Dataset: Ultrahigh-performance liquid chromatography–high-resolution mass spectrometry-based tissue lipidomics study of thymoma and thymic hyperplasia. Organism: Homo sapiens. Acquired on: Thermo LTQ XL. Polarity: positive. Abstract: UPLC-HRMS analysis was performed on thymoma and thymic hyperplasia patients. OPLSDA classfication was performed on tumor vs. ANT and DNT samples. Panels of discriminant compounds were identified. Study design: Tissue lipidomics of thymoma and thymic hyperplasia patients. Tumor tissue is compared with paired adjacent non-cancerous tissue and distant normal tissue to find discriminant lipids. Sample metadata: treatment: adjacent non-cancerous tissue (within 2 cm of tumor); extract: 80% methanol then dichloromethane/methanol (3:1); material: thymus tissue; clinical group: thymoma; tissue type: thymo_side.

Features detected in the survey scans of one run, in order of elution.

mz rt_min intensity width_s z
1008.515 6.68 3.1e3 11 -
198.145 6.70 1.5e4 7 -
200.018 6.70 1.1e4 20 -
942.524 6.70 9.6e3 12 1
700.571 6.70 8.0e3 10 1
759.467 6.70 7.2e3 8 -
800.064 6.70 5.8e3 43 -
758.267 6.70 3.8e3 7 -
370.295 6.70 3.2e3 12 -
758.680 6.72 1.5e4 11 1
384.337 6.72 1.5e4 23 -
758.464 6.72 1.4e4 9 1
836.541 6.72 8.6e3 14 -
572.441 6.72 8.3e3 27 -
914.529 6.72 8.1e3 11 1
778.546 6.72 6.3e3 10 -
758.339 6.72 6.3e3 6 2
759.016 6.72 6.2e3 7 -
758.276 6.72 6.0e3 7 2
535.518 6.72 5.7e3 10 -
758.226 6.72 4.9e3 8 -
759.384 6.72 4.5e3 5 3
758.256 6.72 4.1e3 8 -
827.546 6.72 4.0e3 14 -
758.488 6.73 1.7e4 12 1
758.665 6.73 1.5e4 11 1
200.016 6.73 1.0e4 9 -
1141.908 6.73 4.8e3 15 -
758.285 6.73 4.0e3 11 2
338.318 6.73 3.4e3 33 -
758.999 6.73 3.3e3 12 -
784.610 6.75 2.7e4 13 1
759.551 6.75 2.7e4 4 1
758.454 6.75 1.2e4 14 1
784.519 6.75 1.0e4 12 -
782.595 6.75 9.6e3 16 -
338.329 6.75 8.6e3 14 -
168.123 6.75 5.3e3 12 -
209.153 6.75 4.7e3 10 -
384.372 6.75 4.6e3 21 -
690.507 6.75 4.5e3 8 -
198.226 6.75 3.9e3 21 -
111.055 6.75 3.3e3 32 -
784.557 6.76 2.0e4 10 1
784.621 6.76 1.6e4 13 1
784.536 6.76 5.7e3 12 -
758.845 6.76 4.4e3 10 -
339.336 6.76 3.9e3 33 -
783.070 6.76 3.9e3 8 -
676.679 6.76 3.8e3 42 -
790.670 6.78 6.4e3 34 -
283.019 6.78 5.8e3 12 -
900.553 6.78 5.4e3 10 -
767.685 6.80 2.0e4 42 1
198.143 6.80 1.4e4 13 -
806.566 6.80 1.4e4 12 -
837.546 6.80 5.8e3 21 -
138.091 6.80 5.4e3 18 -
196.149 6.80 4.9e3 12 -
730.593 6.80 4.4e3 21 -
411.770 6.80 4.1e3 7 -
198.064 6.80 3.7e3 42 -
428.391 6.80 3.5e3 87 -
429.368 6.81 5.1e3 37 -
401.410 6.81 5.0e3 24 -
117.102 6.81 4.9e3 13 -
424.301 6.81 3.5e3 10 -
338.333 6.83 8.7e3 17 -
784.640 6.83 6.5e3 12 -
355.368 6.83 3.5e3 17 -
273.494 6.84 7.1e3 20 -
444.398 6.84 4.0e3 71 -
187.047 6.84 3.7e3 9 -
445.400 6.86 3.6e3 46 -
160.181 6.86 3.2e3 13 -
758.525 6.88 8.6e3 18 -
522.595 6.88 7.7e3 11 -
385.341 6.88 4.8e3 17 -
157.134 6.88 3.9e3 16 -
270.207 6.88 3.4e3 50 -
429.465 6.89 6.1e3 9 -
660.555 6.89 5.3e3 10 -
180.081 6.89 3.7e3 71 -
632.524 6.91 2.7e4 11 1
139.123 6.91 4.4e3 26 -
1046.792 6.91 4.3e3 45 1
710.517 6.91 3.3e3 19 -
100.512 6.93 8.7e3 7 -
887.565 6.93 3.5e3 6 -
818.604 6.94 1.4e4 13 1
200.019 6.94 8.3e3 17 -
606.592 6.94 5.8e3 10 -
705.608 6.94 5.2e3 11 -
759.495 6.94 3.3e3 9 -
384.319 6.96 3.8e3 10 -
139.050 6.96 3.4e3 46 -
429.381 6.96 3.4e3 14 -
524.503 6.99 1.1e4 8 1
561.534 6.99 6.8e3 9 -
881.592 6.99 4.3e3 9 -
176.107 6.99 3.8e3 19 -
338.320 6.99 3.5e3 20 -
810.581 7.01 5.5e3 11 -
907.597 7.01 4.6e3 12 -
385.338 7.01 4.1e3 29 -
383.400 7.01 3.7e3 58 -
409.018 7.01 3.3e3 9 -
385.363 7.01 3.2e3 13 -
690.542 7.02 5.5e3 16 -
758.664 7.02 4.8e3 15 1
430.384 7.02 4.4e3 10 -
151.096 7.02 3.3e3 26 -
759.481 7.02 3.3e3 9 -
434.323 7.04 4.6e3 27 -
111.055 7.04 4.4e3 80 -
860.615 7.04 3.6e3 37 -
877.905 7.06 3.3e4 12 1
198.146 7.06 1.2e4 14 -
429.391 7.06 1.1e4 22 1
385.342 7.06 7.1e3 18 -
200.016 7.06 6.9e3 11 -
718.593 7.07 9.7e3 14 -
151.061 7.07 5.2e3 85 -
442.399 7.07 4.9e3 25 -
1157.010 7.07 4.6e3 15 1
758.695 7.07 3.4e3 7 -
200.013 7.09 6.9e3 7 -
237.112 7.09 6.0e3 24 -
495.580 7.09 4.0e3 7 -
720.554 7.11 4.3e4 13 1
429.415 7.11 1.4e4 28 -
784.564 7.11 1.3e4 20 -
780.632 7.11 6.3e3 19 -
385.359 7.11 4.6e3 48 -
784.513 7.11 4.1e3 14 1
718.564 7.11 3.6e3 8 -
430.398 7.11 3.2e3 7 -
717.590 7.12 2.9e4 11 -
198.147 7.12 1.2e4 8 -
762.526 7.12 7.0e3 17 -
788.553 7.12 4.3e3 14 -
411.769 7.12 4.0e3 12 -
384.935 7.12 3.7e3 70 -
174.055 7.12 3.6e3 51 -
287.074 7.12 3.5e3 37 -
886.578 7.14 7.7e3 12 -
384.324 7.14 5.4e3 28 -
784.525 7.14 5.1e3 10 1
792.552 7.14 4.8e3 16 -
784.649 7.14 3.9e3 16 -
813.556 7.14 3.3e3 7 -
774.542 7.16 3.3e4 10 1
109.076 7.16 7.8e3 12 -
784.660 7.16 3.6e3 9 -
716.557 7.17 1.9e4 21 1
769.582 7.17 7.5e3 13 -
133.105 7.17 3.9e3 29 -
429.392 7.19 9.7e3 16 -
785.559 7.19 6.5e3 13 -
767.555 7.19 5.3e3 10 -
429.366 7.19 4.2e3 30 -
191.086 7.19 4.2e3 32 -
331.340 7.19 4.1e3 34 -
784.534 7.19 3.6e3 5 -
151.035 7.21 1.2e4 52 -
880.590 7.21 7.3e3 10 1
352.321 7.21 4.7e3 10 -
1047.796 7.21 3.3e3 16 -
384.332 7.22 8.0e3 11 -
784.633 7.22 5.7e3 15 1
838.558 7.22 3.8e3 25 -
104.107 7.26 2.2e4 33 -
812.541 7.26 1.6e4 19 1
794.595 7.26 1.4e4 14 1
758.519 7.26 3.9e3 8 -
439.469 7.26 3.7e3 15 -
256.176 7.26 3.6e3 90 -
746.569 7.27 3.1e4 13 1
429.419 7.27 1.1e4 48 -
144.102 7.29 7.5e3 31 -
796.584 7.31 3.7e4 13 1
438.466 7.31 1.2e4 13 -
198.151 7.31 8.5e3 6 -
117.138 7.32 3.7e3 21 -
638.213 7.34 5.8e3 9 1
611.163 7.34 3.8e3 8 -
614.176 7.36 2.5e4 10 1
452.384 7.36 8.2e3 76 -
613.194 7.36 6.5e3 8 -
384.372 7.36 3.8e3 6 -
610.205 7.37 8.6e3 9 1
610.162 7.37 7.6e3 11 1
587.550 7.37 5.9e3 11 -
610.213 7.37 5.8e3 10 -
384.372 7.37 4.7e3 36 -
380.316 7.37 3.5e3 54 -
429.432 7.37 3.5e3 22 -
129.102 7.37 3.1e3 23 -
111.091 7.39 1.9e4 17 -
632.609 7.39 6.1e3 11 1
272.222 7.39 4.4e3 83 -
212.149 7.39 3.7e3 46 -
568.565 7.41 2.4e4 11 1
324.217 7.41 5.1e3 20 -
198.149 7.42 1.0e4 20 -
232.050 7.42 4.4e3 49 -
966.360 7.42 4.3e3 13 -
193.974 7.46 3.5e3 59 -
471.415 7.46 3.1e3 24 -
818.603 7.47 1.0e4 20 -
718.575 7.47 5.9e3 24 -
886.631 7.47 5.3e3 12 1
429.496 7.47 4.9e3 20 -
862.578 7.47 4.5e3 8 1
294.982 7.47 3.8e3 20 -
742.628 7.47 3.5e3 11 -
118.122 7.47 3.5e3 28 -
339.333 7.49 3.4e3 43 -
423.306 7.51 7.1e3 22 -
764.557 7.51 7.0e3 12 1
660.639 7.51 3.4e3 58 -
826.525 7.51 3.4e3 11 -
743.550 7.52 9.0e3 8 -
187.047 7.52 3.3e3 48 -
742.620 7.54 6.5e3 8 -
384.364 7.54 5.7e3 18 -
797.610 7.54 5.6e3 21 -
789.545 7.56 1.5e4 26 -
742.516 7.57 3.2e3 14 -
194.118 7.59 4.6e3 90 -
567.581 7.59 4.1e3 8 -
338.331 7.61 9.8e3 20 -
789.667 7.61 9.0e3 22 1
457.399 7.61 6.2e3 47 -
429.367 7.61 4.1e3 17 -
790.547 7.61 3.3e3 23 -
676.681 7.61 3.2e3 14 -
788.543 7.62 4.0e4 22 -
522.524 7.62 3.1e4 9 1
572.441 7.62 7.5e3 17 -
790.565 7.62 4.8e3 20 -
428.384 7.64 5.0e3 56 -
384.368 7.64 3.9e3 20 -
131.118 7.64 3.5e3 43 -
190.105 7.64 3.5e3 21 -
384.313 7.64 3.2e3 10 -
508.580 7.66 1.1e4 17 -
746.508 7.66 9.3e3 16 1
384.323 7.66 5.2e3 10 -
384.371 7.66 4.6e3 27 -
594.581 7.66 4.5e3 11 1
840.496 7.66 3.9e3 17 -
792.553 7.67 6.0e3 12 -
178.037 7.67 3.2e3 18 -
520.580 7.69 2.1e4 26 1
767.686 7.69 1.9e4 20 -
724.563 7.69 8.6e3 12 1
675.676 7.69 7.6e3 8 -
384.337 7.71 1.7e4 5 1
429.392 7.71 1.2e4 25 -
102.130 7.71 9.7e3 5 -
724.503 7.71 9.4e3 13 1
724.554 7.71 8.0e3 16 -
384.329 7.71 5.2e3 7 -
674.511 7.71 5.1e3 11 -
614.186 7.71 4.7e3 16 -
724.487 7.71 4.0e3 11 1
768.627 7.71 3.8e3 21 -
769.569 7.71 3.5e3 12 -
724.495 7.72 4.9e3 12 1
509.583 7.72 4.1e3 15 -
158.118 7.72 3.4e3 27 -
429.397 7.74 1.4e4 9 -
429.418 7.74 1.2e4 11 1
200.018 7.74 8.1e3 26 -
429.512 7.74 5.7e3 4 -
719.578 7.74 3.5e3 26 -
430.420 7.74 3.3e3 15 -
384.336 7.76 1.4e4 16 1
338.325 7.76 6.1e3 12 -
209.154 7.76 3.8e3 78 -
820.619 7.77 1.2e4 16 1
768.554 7.77 6.8e3 19 1
810.626 7.77 4.0e3 8 -
754.536 7.79 7.1e3 9 -
1001.806 7.79 5.0e3 8 -
429.375 7.79 4.7e3 46 -
551.303 7.79 4.0e3 30 -
409.017 7.79 3.3e3 49 -
607.376 7.81 7.1e3 15 -
851.547 7.81 6.4e3 11 -
721.506 7.81 3.6e3 12 -
191.086 7.81 3.5e3 35 -
1183.027 7.81 3.4e3 11 1
736.542 7.82 3.1e4 10 1
764.573 7.82 2.8e4 9 1
701.409 7.82 1.4e4 12 1
1091.851 7.82 1.3e4 10 1
198.149 7.82 1.2e4 6 -
731.491 7.82 1.1e4 10 1
658.539 7.82 9.4e3 14 -
722.502 7.82 6.7e3 10 1
852.551 7.82 6.5e3 7 -
694.495 7.82 5.7e3 10 1
798.600 7.82 5.2e3 22 -
166.086 7.82 5.1e3 9 -
734.527 7.82 4.7e3 10 -
610.540 7.82 4.3e3 14 -
966.403 7.82 4.3e3 20 -
536.164 7.82 3.9e3 21 -
618.504 7.82 3.8e3 15 -
551.311 7.82 3.5e3 6 -
552.308 7.82 3.5e3 14 -
685.434 7.84 1.7e4 12 1
746.595 7.84 1.7e4 17 1
1000.787 7.84 1.6e4 11 1
582.508 7.84 1.5e4 12 1
722.526 7.84 6.5e3 13 -
1068.773 7.84 6.0e3 13 1
750.515 7.84 5.5e3 16 -
429.518 7.84 5.2e3 15 -
460.268 7.84 4.8e3 20 -
966.415 7.84 4.4e3 12 -
315.566 7.84 3.3e3 16 -
192.139 7.84 3.3e3 14 -
836.616 7.85 2.9e4 15 1
708.480 7.85 5.5e3 14 -
610.198 7.87 3.5e3 9 -
239.147 7.89 3.2e3 11 -
175.164 7.90 5.4e3 42 -
413.266 7.90 3.6e3 32 -
659.542 7.90 3.5e3 17 -
231.971 7.92 3.8e3 41 -
139.050 7.92 3.6e3 25 -
496.236 7.94 3.1e3 11 -
742.544 7.95 8.9e3 7 -
174.128 7.97 6.2e3 9 -
495.231 7.97 4.0e3 17 -
338.333 7.99 7.3e3 25 -
776.557 8.00 2.2e4 14 1
744.574 8.00 9.0e3 17 -
213.005 8.00 4.5e3 18 -
100.075 8.00 4.0e3 73 -
429.416 8.02 8.8e3 18 -
171.992 8.02 8.1e3 10 -
195.123 8.02 6.5e3 8 -
429.379 8.02 4.6e3 12 -
428.390 8.02 4.1e3 11 -
432.237 8.02 3.7e3 45 -
239.147 8.02 3.7e3 14 -
764.637 8.04 3.4e3 19 -
193.974 8.04 3.2e3 31 -
520.508 8.05 3.8e4 9 1
921.858 8.05 1.7e4 10 1
198.145 8.05 1.3e4 37 -
521.510 8.05 1.2e4 12 -
700.496 8.05 5.7e3 7 1
116.107 8.05 5.4e3 12 -
236.113 8.05 4.3e3 15 -
762.541 8.05 3.7e3 11 -
560.500 8.07 1.8e4 12 1
943.840 8.07 1.1e4 10 -
576.473 8.07 4.8e3 14 -
607.369 8.07 4.1e3 22 -
862.630 8.07 4.1e3 15 -
274.018 8.07 3.7e3 18 -
384.336 8.09 1.5e4 17 -
538.534 8.09 7.6e3 10 -
538.502 8.09 5.7e3 8 -
538.541 8.09 5.4e3 10 -
1076.030 8.09 4.4e3 10 1
538.497 8.09 4.0e3 7 -
636.555 8.10 8.5e3 18 -
774.541 8.10 3.9e3 7 -
812.618 8.10 3.4e3 14 -
742.593 8.12 7.6e3 6 -
125.070 8.12 5.3e3 12 -
818.519 8.12 4.4e3 12 -
944.844 8.12 4.4e3 13 -
734.549 8.14 4.5e4 11 -
734.604 8.14 2.8e4 11 1
734.516 8.14 1.4e4 11 1
429.396 8.14 1.4e4 15 -
734.638 8.14 1.2e4 13 1
734.496 8.14 9.4e3 11 -
385.343 8.14 8.9e3 10 -
700.551 8.14 6.7e3 13 -
612.187 8.14 6.6e3 14 -
386.762 8.14 4.4e3 13 -
299.306 8.14 3.3e3 5 -
1117.908 8.14 3.2e3 9 -
756.551 8.15 2.0e4 14 1
735.542 8.15 1.2e4 10 -
200.018 8.15 1.2e4 15 -
798.599 8.15 9.1e3 11 -
772.524 8.15 6.8e3 14 -
766.589 8.15 3.9e3 10 -
637.560 8.15 3.7e3 17 -
426.321 8.15 3.2e3 16 -
387.357 8.15 3.1e3 7 -
